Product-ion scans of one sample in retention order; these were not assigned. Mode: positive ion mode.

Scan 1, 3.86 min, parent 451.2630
{"moz": [175.106, 181.058, 225.107, 237.153, 245.134, 251.124, 251.160, 307.173, 308.039, 308.140, 308.186, 316.178, 335.178, 339.198, 350.149, 366.177, 388.699, 394.235, 431.221, 449.216, 449.247, 451.267],
 "int": [11, 11, 16, 13, 11, 18, 12, 13, 10, 12, 11, 11, 20, 12, 12, 12, 13, 11, 14, 16, 36, 100]}

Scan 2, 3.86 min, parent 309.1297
{"moz": [97.065, 98.985, 107.086, 121.027, 135.072, 155.107, 169.120, 189.088, 193.160, 197.149, 207.083, 209.152, 211.178, 236.074, 237.104, 239.184, 245.150, 262.935, 272.094, 273.159, 280.108, 309.131],
 "int": [15, 14, 12, 17, 14, 11, 11, 13, 13, 14, 11, 14, 16, 12, 14, 16, 12, 12, 16, 12, 12, 100]}

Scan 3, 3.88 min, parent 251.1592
{"moz": [86.068, 99.118, 127.075, 159.116, 169.128, 176.050, 185.081, 187.149, 203.059, 204.085, 220.958, 221.073, 229.044, 232.129, 233.079, 233.150, 234.017, 235.081, 235.166, 249.091, 251.163],
 "int": [10, 11, 6, 6, 9, 8, 11, 4, 6, 11, 13, 9, 5, 8, 6, 8, 6, 10, 5, 8, 100]}

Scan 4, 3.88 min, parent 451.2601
{"moz": [109.065, 127.111, 175.106, 179.105, 191.098, 195.097, 207.132, 215.188, 229.113, 236.129, 239.095, 247.137, 251.164, 252.146, 296.044, 307.155, 350.227, 407.251, 415.114, 434.263, 449.244, 451.265],
 "int": [17, 15, 19, 14, 14, 14, 17, 15, 16, 14, 15, 15, 49, 16, 14, 16, 14, 16, 14, 23, 30, 100]}

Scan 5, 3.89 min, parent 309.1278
{"moz": [100.090, 101.064, 121.106, 151.051, 153.124, 163.107, 165.122, 169.123, 223.047, 232.150, 251.119, 257.174, 264.144, 279.159, 287.064, 289.200, 292.130, 299.084, 299.112, 299.156, 307.148, 309.130],
 "int": [10, 10, 12, 9, 9, 9, 10, 9, 9, 9, 12, 10, 10, 9, 10, 9, 13, 11, 12, 11, 10, 100]}

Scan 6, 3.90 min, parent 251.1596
{"moz": [95.087, 97.065, 133.106, 135.079, 151.111, 169.121, 175.106, 182.073, 189.088, 189.121, 193.125, 197.138, 221.106, 229.074, 232.107, 233.154, 235.053, 235.151, 237.085, 241.085, 249.234, 251.162],
 "int": [4, 5, 5, 3, 6, 4, 3, 5, 4, 3, 3, 4, 3, 3, 2, 7, 4, 4, 4, 3, 2, 100]}

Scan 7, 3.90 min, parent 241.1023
{"moz": [95.087, 133.901, 159.078, 165.089, 179.001, 182.075, 193.124, 194.155, 195.101, 197.040, 216.947, 217.035, 218.090, 221.109, 222.072, 222.093, 223.089, 225.173, 231.086, 235.046, 238.117, 241.105],
 "int": [9, 9, 9, 8, 9, 15, 7, 8, 15, 7, 7, 9, 16, 7, 7, 12, 8, 10, 16, 7, 10, 100]}

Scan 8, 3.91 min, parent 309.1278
{"moz": [99.043, 99.084, 121.071, 135.118, 147.120, 155.107, 178.125, 183.111, 190.960, 195.172, 197.093, 237.079, 239.018, 243.127, 252.257, 255.118, 272.133, 289.139, 293.220, 299.094, 301.157, 309.130],
 "int": [10, 11, 14, 11, 13, 13, 11, 9, 11, 9, 14, 9, 10, 13, 10, 8, 11, 8, 13, 9, 10, 100]}

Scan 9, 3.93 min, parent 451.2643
{"moz": [116.967, 117.083, 128.083, 137.054, 183.088, 223.074, 227.128, 251.162, 267.158, 291.120, 293.169, 305.180, 307.183, 334.075, 355.213, 393.233, 406.239, 431.243, 433.255, 434.054, 449.257, 451.264],
 "int": [12, 14, 12, 13, 11, 12, 12, 29, 16, 15, 12, 11, 12, 15, 12, 13, 12, 17, 17, 17, 32, 100]}

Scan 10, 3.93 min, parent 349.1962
{"moz": [93.073, 113.063, 121.101, 123.040, 123.079, 140.118, 141.093, 147.049, 167.070, 167.088, 182.065, 224.103, 233.116, 243.036, 249.057, 251.126, 257.030, 269.100, 311.224, 321.096, 321.139, 349.199],
 "int": [15, 13, 28, 16, 16, 14, 28, 15, 29, 17, 18, 20, 13, 15, 19, 13, 15, 14, 14, 15, 16, 100]}

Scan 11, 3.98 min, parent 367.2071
{"moz": [99.037, 99.053, 107.088, 123.080, 125.063, 159.083, 167.106, 181.080, 205.131, 257.119, 277.213, 300.025, 301.120, 306.068, 307.201, 319.197, 347.100, 349.197, 351.197, 351.269, 365.195, 367.210],
 "int": [15, 16, 18, 15, 16, 16, 15, 17, 24, 28, 16, 22, 17, 16, 16, 19, 18, 19, 17, 20, 18, 100]}

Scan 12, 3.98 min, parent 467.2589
{"moz": [99.015, 139.073, 161.091, 207.102, 209.120, 226.103, 251.123, 255.099, 275.131, 278.920, 286.871, 325.095, 351.174, 365.160, 397.957, 414.242, 415.244, 432.264, 451.241, 452.121, 465.247, 467.265],
 "int": [24, 23, 22, 26, 26, 30, 29, 24, 24, 23, 23, 23, 24, 24, 31, 23, 24, 24, 24, 32, 100, 79]}

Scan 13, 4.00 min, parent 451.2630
{"moz": [88.075, 98.105, 123.075, 132.098, 157.082, 175.108, 211.105, 228.098, 243.112, 251.119, 251.163, 253.092, 338.190, 377.195, 381.231, 393.109, 393.227, 431.273, 433.255, 435.250, 449.247, 451.264],
 "int": [7, 6, 7, 6, 6, 6, 7, 9, 6, 8, 7, 7, 6, 8, 6, 6, 14, 7, 9, 7, 18, 100]}

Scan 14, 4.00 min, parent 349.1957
{"moz": [87.043, 109.063, 113.058, 113.080, 119.087, 175.071, 183.100, 190.097, 197.074, 201.092, 209.117, 218.125, 251.170, 259.177, 290.132, 303.162, 304.164, 315.773, 327.170, 333.198, 339.161, 349.196],
 "int": [15, 18, 19, 14, 17, 19, 15, 17, 16, 18, 15, 17, 15, 26, 16, 18, 20, 20, 16, 16, 17, 100]}

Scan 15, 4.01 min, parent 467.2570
{"moz": [95.083, 107.088, 123.042, 139.052, 155.107, 167.065, 171.081, 181.053, 183.099, 195.098, 233.052, 251.125, 254.031, 267.176, 296.064, 397.060, 403.062, 405.234, 448.183, 465.209, 465.251, 467.260],
 "int": [19, 23, 17, 27, 22, 17, 21, 24, 23, 27, 18, 36, 18, 19, 20, 18, 23, 19, 20, 20, 31, 100]}

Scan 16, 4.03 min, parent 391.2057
{"moz": [125.096, 163.071, 165.089, 167.062, 169.042, 171.099, 191.147, 203.110, 233.103, 246.151, 275.150, 295.088, 316.059, 317.118, 319.186, 325.087, 349.161, 358.296, 367.145, 372.184, 389.182, 391.207],
 "int": [17, 19, 16, 19, 21, 17, 17, 19, 16, 17, 23, 18, 19, 25, 22, 21, 20, 21, 27, 19, 34, 100]}

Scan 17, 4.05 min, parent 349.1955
{"moz": [83.047, 100.054, 101.062, 103.052, 111.062, 113.059, 145.080, 153.131, 165.125, 175.098, 179.067, 181.026, 207.103, 227.143, 284.068, 287.144, 293.172, 319.183, 333.162, 347.194, 347.237, 349.198],
 "int": [6, 5, 5, 6, 6, 6, 5, 7, 5, 6, 7, 5, 5, 5, 5, 5, 5, 5, 6, 8, 5, 100]}

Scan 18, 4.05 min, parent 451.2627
{"moz": [123.081, 125.094, 209.078, 210.091, 217.111, 223.081, 251.120, 275.123, 309.164, 333.164, 335.152, 335.182, 336.193, 356.215, 393.223, 394.213, 403.098, 414.257, 433.255, 434.264, 449.243, 451.264],
 "int": [12, 24, 36, 13, 12, 15, 12, 12, 21, 15, 14, 25, 18, 15, 23, 12, 14, 12, 12, 12, 14, 100]}

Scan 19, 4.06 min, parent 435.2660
{"moz": [83.052, 89.059, 99.040, 181.054, 205.068, 205.090, 213.114, 227.107, 227.128, 231.123, 245.136, 248.073, 289.176, 294.138, 356.132, 377.234, 401.215, 418.272, 419.266, 433.217, 433.254, 435.271],
 "int": [14, 16, 13, 17, 13, 13, 18, 19, 13, 27, 19, 15, 14, 13, 13, 16, 13, 13, 14, 17, 16, 100]}

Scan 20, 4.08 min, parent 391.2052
{"moz": [97.065, 106.074, 151.039, 167.065, 173.080, 173.103, 175.100, 179.110, 190.122, 205.199, 207.092, 209.057, 213.119, 215.998, 289.139, 291.150, 293.227, 329.132, 357.242, 358.161, 363.123, 391.209],
 "int": [14, 19, 15, 13, 10, 16, 15, 14, 14, 11, 12, 11, 12, 15, 16, 18, 12, 12, 13, 12, 12, 100]}

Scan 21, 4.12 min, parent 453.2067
{"moz": [145.126, 191.103, 206.121, 213.145, 232.061, 235.096, 238.122, 251.123, 266.076, 290.145, 291.159, 301.115, 302.156, 309.168, 333.660, 335.189, 336.175, 341.111, 425.142, 433.264, 451.266, 453.207],
 "int": [12, 11, 11, 11, 11, 13, 14, 19, 11, 11, 13, 16, 11, 21, 15, 11, 11, 11, 12, 21, 100, 91]}

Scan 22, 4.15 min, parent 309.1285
{"moz": [109.064, 139.098, 145.102, 173.140, 195.143, 209.116, 227.133, 227.171, 231.055, 247.123, 260.119, 264.169, 268.126, 272.014, 277.208, 284.927, 289.134, 293.208, 294.263, 307.159, 307.191, 309.131],
 "int": [9, 11, 10, 8, 8, 8, 10, 11, 12, 7, 10, 8, 7, 14, 7, 12, 10, 12, 9, 12, 9, 100]}

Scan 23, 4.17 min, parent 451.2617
{"moz": [121.037, 209.154, 233.077, 237.149, 249.098, 251.128, 279.155, 289.060, 305.178, 309.168, 335.181, 351.132, 355.252, 373.186, 378.816, 388.207, 416.509, 433.255, 449.175, 449.215, 449.254, 451.263],
 "int": [8, 9, 8, 8, 9, 12, 8, 9, 8, 13, 9, 8, 8, 10, 10, 8, 8, 10, 11, 22, 29, 100]}

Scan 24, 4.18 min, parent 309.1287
{"moz": [101.058, 117.093, 127.074, 160.056, 163.114, 165.088, 167.106, 183.062, 189.120, 195.076, 211.131, 236.138, 249.087, 265.183, 282.094, 289.117, 289.216, 291.136, 291.196, 292.091, 299.148, 309.129],
 "int": [13, 11, 12, 12, 9, 14, 10, 10, 11, 13, 12, 12, 12, 12, 11, 10, 9, 14, 9, 11, 10, 100]}

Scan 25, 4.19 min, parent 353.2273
{"moz": [97.063, 101.056, 112.084, 155.102, 162.098, 190.116, 205.159, 213.119, 215.094, 253.010, 265.129, 282.165, 297.227, 307.201, 316.194, 322.100, 333.209, 335.201, 351.193, 351.202, 351.213, 353.229],
 "int": [12, 11, 14, 10, 14, 9, 11, 12, 10, 8, 10, 9, 8, 11, 8, 14, 9, 8, 9, 21, 29, 100]}

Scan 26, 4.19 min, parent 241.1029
{"moz": [107.048, 109.119, 145.102, 149.099, 155.064, 158.055, 161.091, 163.068, 164.034, 167.101, 175.108, 200.071, 211.086, 221.115, 222.097, 224.095, 227.014, 229.104, 230.097, 232.031, 232.125, 241.105],
 "int": [7, 14, 14, 16, 13, 15, 14, 8, 14, 7, 7, 10, 10, 10, 16, 11, 7, 7, 10, 8, 12, 100]}

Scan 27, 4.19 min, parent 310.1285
{"moz": [137.095, 141.079, 149.012, 161.043, 165.097, 167.068, 167.145, 181.136, 196.021, 197.125, 201.193, 231.110, 241.190, 244.097, 249.220, 251.097, 271.116, 277.086, 281.055, 281.099, 293.208, 307.101],
 "int": [80, 61, 59, 54, 85, 61, 68, 68, 71, 90, 83, 100, 68, 76, 68, 68, 83, 56, 73, 73, 71, 68]}

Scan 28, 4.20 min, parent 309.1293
{"moz": [107.050, 121.106, 125.098, 148.058, 153.092, 167.039, 167.114, 181.064, 185.059, 189.107, 189.162, 209.065, 227.161, 240.106, 248.173, 263.080, 273.182, 291.190, 293.189, 307.146, 307.204, 309.129],
 "int": [14, 13, 12, 12, 12, 15, 11, 14, 11, 12, 11, 13, 12, 11, 13, 11, 11, 12, 15, 11, 11, 100]}

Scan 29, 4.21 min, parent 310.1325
{"moz": [81.072, 105.073, 121.101, 134.079, 151.112, 170.056, 181.117, 183.100, 189.088, 189.159, 193.085, 198.898, 207.143, 211.112, 214.132, 221.156, 223.082, 233.155, 248.161, 271.132, 273.057, 293.209],
 "int": [70, 52, 70, 64, 64, 52, 58, 80, 66, 62, 74, 58, 54, 76, 52, 70, 56, 52, 54, 60, 54, 100]}

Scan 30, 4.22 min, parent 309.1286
{"moz": [121.064, 137.086, 144.010, 155.102, 171.102, 189.115, 192.797, 193.171, 196.105, 211.170, 217.153, 232.074, 236.050, 236.169, 239.132, 240.093, 261.062, 265.200, 298.075, 301.085, 307.157, 309.130],
 "int": [13, 13, 18, 14, 15, 14, 16, 13, 19, 38, 13, 18, 18, 16, 16, 14, 17, 14, 16, 14, 16, 100]}

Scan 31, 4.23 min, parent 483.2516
{"moz": [177.093, 179.099, 193.087, 201.086, 201.148, 226.084, 233.079, 236.126, 261.108, 263.122, 275.173, 295.163, 298.114, 299.211, 308.080, 311.153, 325.101, 356.211, 366.130, 408.123, 409.282, 481.253],
 "int": [58, 47, 52, 53, 48, 50, 79, 48, 68, 52, 47, 58, 48, 55, 55, 52, 53, 52, 63, 48, 53, 100]}

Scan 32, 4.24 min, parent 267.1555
{"moz": [99.034, 109.029, 109.096, 157.099, 170.113, 171.175, 184.077, 185.078, 194.082, 195.085, 227.026, 227.131, 230.964, 231.152, 232.140, 233.076, 236.065, 241.038, 251.125, 251.167, 259.127, 267.156],
 "int": [20, 20, 15, 15, 12, 19, 30, 17, 21, 15, 13, 17, 19, 14, 14, 18, 13, 12, 23, 13, 21, 100]}

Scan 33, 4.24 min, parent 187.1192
{"moz": [127.117, 136.057, 162.048, 163.114, 187.121],
 "int": [21, 19, 17, 14, 100]}

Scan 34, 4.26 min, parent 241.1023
{"moz": [99.042, 105.030, 121.101, 165.091, 168.003, 174.016, 191.106, 193.126, 205.119, 217.067, 241.105],
 "int": [17, 11, 20, 18, 4, 9, 12, 16, 12, 18, 100]}

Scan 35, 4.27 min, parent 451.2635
{"moz": [123.108, 135.097, 161.060, 171.104, 187.077, 189.112, 217.143, 229.092, 237.152, 245.139, 267.118, 277.146, 301.084, 307.158, 307.193, 344.126, 351.183, 393.231, 433.255, 449.204, 449.250, 451.265],
 "int": [17, 16, 15, 24, 22, 17, 17, 16, 17, 31, 21, 18, 17, 16, 20, 15, 15, 16, 19, 30, 99, 100]}

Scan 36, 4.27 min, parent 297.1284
{"moz": [95.083, 99.042, 104.092, 125.002, 151.112, 159.030, 165.048, 165.099, 173.132, 211.088, 235.166, 238.144, 239.122, 251.198, 254.189, 257.115, 267.090, 278.174, 279.092, 295.144, 295.194, 297.131],
 "int": [9, 9, 12, 8, 8, 9, 7, 8, 11, 9, 10, 8, 8, 7, 7, 8, 7, 7, 9, 8, 8, 100]}

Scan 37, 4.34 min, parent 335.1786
{"moz": [86.098, 107.048, 134.109, 149.053, 157.082, 161.058, 167.073, 168.077, 181.117, 209.051, 211.060, 235.081, 255.082, 276.136, 285.116, 301.129, 307.127, 317.087, 319.189, 323.936, 333.178, 335.183],
 "int": [45, 36, 36, 56, 41, 36, 42, 53, 36, 48, 55, 45, 36, 53, 59, 62, 45, 47, 36, 42, 41, 100]}

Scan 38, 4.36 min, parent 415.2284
{"moz": [96.090, 97.088, 115.077, 125.100, 127.075, 167.062, 169.105, 191.069, 209.146, 227.130, 228.132, 232.125, 233.076, 261.059, 271.142, 285.089, 287.121, 299.115, 319.113, 385.213, 397.232, 413.201],
 "int": [36, 42, 47, 37, 38, 37, 42, 40, 36, 100, 79, 42, 35, 37, 38, 46, 37, 42, 41, 36, 46, 37]}

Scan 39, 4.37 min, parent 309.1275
{"moz": [83.050, 121.059, 125.060, 137.067, 143.113, 147.124, 165.134, 183.033, 184.116, 187.094, 194.065, 207.128, 215.161, 217.058, 255.028, 267.054, 289.145, 291.170, 291.197, 293.177, 307.190, 309.129],
 "int": [8, 8, 8, 10, 7, 8, 8, 9, 10, 9, 11, 6, 8, 7, 10, 9, 8, 8, 8, 10, 7, 100]}

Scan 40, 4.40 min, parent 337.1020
{"moz": [111.076, 145.104, 151.112, 157.082, 169.083, 169.127, 171.104, 224.058, 224.959, 229.148, 236.119, 236.900, 257.061, 259.198, 293.178, 295.162, 303.164, 322.191, 335.083, 335.181, 335.221, 337.101],
 "int": [7, 10, 7, 10, 8, 7, 8, 9, 7, 8, 10, 8, 7, 7, 7, 7, 7, 7, 7, 11, 9, 100]}

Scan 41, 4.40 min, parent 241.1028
{"moz": [99.986, 149.087, 185.051, 188.928, 193.021, 213.095, 217.081, 223.132, 241.104],
 "int": [9, 21, 9, 12, 11, 22, 11, 13, 100]}

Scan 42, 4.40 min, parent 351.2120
{"moz": [111.080, 127.068, 133.075, 155.086, 161.090, 184.041, 184.071, 197.037, 202.137, 209.082, 230.117, 251.120, 258.138, 271.164, 296.131, 313.084, 315.202, 320.129, 334.165, 335.251, 349.197, 351.212],
 "int": [9, 10, 14, 11, 9, 13, 12, 9, 13, 9, 10, 10, 11, 11, 14, 11, 10, 11, 11, 10, 9, 100]}

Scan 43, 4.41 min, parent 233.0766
{"moz": [95.083, 97.102, 99.084, 109.064, 195.035, 207.131, 213.074, 220.099, 233.077],
 "int": [17, 11, 13, 10, 16, 18, 11, 20, 100]}

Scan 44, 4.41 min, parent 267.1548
{"moz": [105.071, 136.052, 144.110, 191.111, 200.062, 205.061, 209.073, 209.206, 211.131, 220.085, 223.132, 223.162, 231.058, 231.094, 236.138, 238.091, 247.083, 249.112, 249.145, 249.209, 265.137, 267.157],
 "int": [12, 21, 21, 8, 12, 12, 22, 19, 23, 12, 20, 24, 23, 21, 18, 30, 7, 20, 38, 19, 22, 100]}

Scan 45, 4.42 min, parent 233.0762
{"moz": [109.102, 157.087, 175.121, 185.084, 212.085, 215.071, 217.082, 233.076],
 "int": [16, 18, 15, 23, 12, 18, 10, 100]}

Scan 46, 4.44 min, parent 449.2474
{"moz": [109.065, 127.079, 149.094, 181.083, 227.134, 241.132, 248.918, 251.132, 273.185, 280.291, 293.107, 316.038, 335.192, 347.033, 351.216, 389.247, 412.270, 430.043, 431.243, 447.234, 447.268, 449.252],
 "int": [27, 30, 27, 52, 45, 28, 28, 28, 27, 27, 28, 39, 28, 32, 30, 29, 27, 29, 41, 61, 61, 100]}

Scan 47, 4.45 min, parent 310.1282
{"moz": [95.085, 125.056, 163.109, 171.120, 175.115, 176.111, 183.092, 189.170, 207.134, 215.118, 266.108, 269.109, 271.086, 278.138, 282.134, 289.135, 291.160, 293.178, 293.214, 294.158, 308.143, 310.131],
 "int": [28, 29, 33, 31, 33, 34, 35, 38, 36, 31, 37, 31, 30, 32, 48, 31, 29, 63, 35, 30, 32, 100]}

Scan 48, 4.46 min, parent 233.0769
{"moz": [133.066, 209.033, 215.129, 233.077],
 "int": [11, 15, 19, 100]}

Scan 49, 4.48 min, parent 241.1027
{"moz": [97.094, 109.098, 113.056, 125.094, 143.104, 201.106, 216.089, 223.094, 227.071, 241.104],
 "int": [15, 13, 16, 10, 5, 8, 17, 18, 19, 100]}

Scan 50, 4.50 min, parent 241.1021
{"moz": [93.069, 107.088, 111.079, 113.060, 125.091, 126.098, 129.058, 142.105, 154.092, 169.053, 177.040, 177.165, 184.061, 187.141, 205.199, 207.146, 207.175, 208.067, 213.111, 214.117, 223.129, 241.105],
 "int": [14, 18, 14, 61, 14, 13, 22, 11, 14, 26, 13, 18, 15, 17, 19, 16, 16, 16, 38, 23, 15, 100]}

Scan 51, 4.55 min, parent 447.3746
{"moz": [133.064, 134.067, 149.063, 156.081, 183.079, 191.068, 208.162, 223.101, 239.129, 240.233, 258.098, 265.106, 269.090, 297.131, 298.114, 318.159, 400.293, 429.144, 429.196, 445.222, 445.306, 447.379],
 "int": [100, 22, 18, 22, 15, 16, 31, 17, 17, 49, 15, 16, 17, 26, 17, 16, 25, 18, 24, 27, 15, 59]}

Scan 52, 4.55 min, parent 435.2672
{"moz": [105.033, 143.004, 165.061, 165.097, 182.076, 193.163, 200.096, 204.131, 209.051, 214.112, 249.145, 269.070, 281.166, 294.159, 317.176, 319.678, 335.158, 345.111, 364.149, 433.232, 433.257, 435.272],
 "int": [13, 13, 11, 12, 11, 14, 11, 15, 12, 14, 16, 14, 12, 12, 13, 13, 15, 12, 12, 14, 16, 100]}

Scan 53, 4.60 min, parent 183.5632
{"moz": [93.082, 97.065, 97.971, 118.987, 124.990, 141.959, 143.001, 145.018, 148.963, 159.970, 161.012, 162.022, 163.027, 163.057, 165.096, 169.024, 172.057, 177.982, 179.022, 181.031, 181.064, 182.043],
 "int": [8, 8, 12, 10, 26, 11, 12, 33, 11, 8, 25, 13, 8, 11, 7, 7, 100, 7, 27, 11, 56, 12]}

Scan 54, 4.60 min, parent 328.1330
{"moz": [113.060, 139.115, 149.014, 163.053, 177.077, 178.138, 185.041, 185.065, 185.984, 186.066, 189.042, 194.070, 207.053, 213.046, 225.063, 231.059, 257.068, 275.078, 293.223, 301.097, 319.108, 328.134],
 "int": [100, 5, 6, 6, 6, 5, 5, 20, 6, 6, 20, 44, 26, 6, 15, 6, 8, 6, 6, 7, 10, 29]}

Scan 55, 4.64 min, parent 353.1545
{"moz": [91.063, 107.084, 125.101, 151.110, 167.103, 173.095, 184.080, 223.133, 224.092, 235.087, 239.119, 240.238, 258.139, 279.162, 293.176, 295.153, 295.191, 320.262, 322.207, 333.162, 351.171, 353.158],
 "int": [6, 7, 5, 4, 9, 5, 6, 5, 5, 4, 5, 5, 5, 5, 5, 4, 5, 6, 5, 4, 6, 100]}

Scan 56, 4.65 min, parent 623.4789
{"moz": [121.101, 183.165, 223.148, 235.111, 240.232, 241.207, 241.232, 270.120, 384.259, 385.255, 411.224, 418.480, 420.237, 458.064, 467.114, 468.760, 473.207, 620.354, 621.274, 621.399, 621.944, 623.486],
 "int": [5, 6, 6, 6, 100, 5, 21, 6, 51, 10, 6, 6, 7, 5, 6, 7, 5, 6, 7, 10, 6, 93]}

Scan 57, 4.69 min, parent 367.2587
{"moz": [95.083, 151.068, 153.101, 156.073, 165.022, 200.079, 207.091, 233.100, 240.231, 241.235, 245.071, 265.138, 301.150, 305.182, 308.269, 345.189, 351.080, 353.993, 358.669, 365.189, 365.235, 367.256],
 "int": [11, 13, 9, 11, 8, 9, 8, 11, 100, 15, 12, 8, 10, 9, 9, 8, 9, 9, 12, 11, 8, 9]}

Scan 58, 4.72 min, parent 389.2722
{"moz": [89.057, 95.050, 138.097, 143.106, 149.067, 158.044, 160.121, 167.036, 193.173, 193.982, 240.195, 240.233, 241.241, 263.234, 267.132, 278.141, 279.082, 301.042, 333.212, 338.244, 370.874, 387.156],
 "int": [33, 30, 31, 35, 32, 40, 33, 26, 35, 28, 30, 100, 30, 27, 29, 27, 40, 27, 31, 30, 31, 45]}

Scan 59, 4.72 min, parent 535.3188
{"moz": [155.074, 175.095, 183.100, 257.061, 267.158, 296.094, 326.686, 331.150, 363.209, 382.212, 393.231, 399.216, 419.241, 433.252, 438.220, 457.487, 461.240, 471.189, 477.286, 515.287, 533.298, 535.319],
 "int": [24, 20, 16, 18, 20, 16, 20, 17, 20, 22, 18, 17, 18, 19, 19, 22, 17, 18, 22, 19, 62, 100]}

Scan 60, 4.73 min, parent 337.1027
{"moz": [123.110, 139.115, 162.103, 176.076, 213.037, 224.133, 227.048, 228.113, 241.106, 279.185, 293.204, 301.181, 308.122, 311.052, 317.150, 319.185, 321.171, 321.249, 328.153, 335.215, 335.262, 337.107],
 "int": [22, 35, 25, 42, 21, 18, 28, 20, 18, 19, 22, 21, 25, 21, 33, 20, 25, 19, 27, 40, 20, 100]}

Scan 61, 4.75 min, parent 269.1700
{"moz": [95.079, 137.093, 149.090, 149.136, 157.092, 172.054, 193.157, 215.059, 223.091, 223.128, 224.138, 233.030, 233.152, 245.040, 245.075, 251.207, 252.943, 253.080, 258.110, 260.091, 265.099, 269.174],
 "int": [8, 8, 8, 9, 11, 8, 7, 7, 8, 52, 10, 9, 9, 16, 8, 9, 11, 8, 8, 11, 7, 100]}

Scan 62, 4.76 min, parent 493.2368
{"moz": [121.099, 139.113, 146.066, 149.136, 151.110, 160.049, 183.103, 183.127, 209.048, 237.100, 238.076, 289.183, 319.151, 340.123, 349.147, 378.151, 441.328, 456.284, 459.309, 491.288, 491.302, 493.243],
 "int": [18, 17, 20, 19, 17, 17, 19, 19, 18, 19, 17, 17, 30, 26, 20, 17, 17, 19, 21, 17, 17, 100]}

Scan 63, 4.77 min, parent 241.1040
{"moz": [107.083, 113.058, 135.116, 141.093, 149.093, 153.141, 171.144, 191.043, 196.984, 223.094, 225.148, 241.104],
 "int": [19, 33, 19, 17, 16, 16, 21, 13, 16, 10, 16, 100]}

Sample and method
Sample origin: Homo sapiens
Mass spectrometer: maXis
Time: Week 4
Method: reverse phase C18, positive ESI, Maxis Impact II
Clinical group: healthy
Material: skin swab, lower back
Dataset: Lululemon clothes study
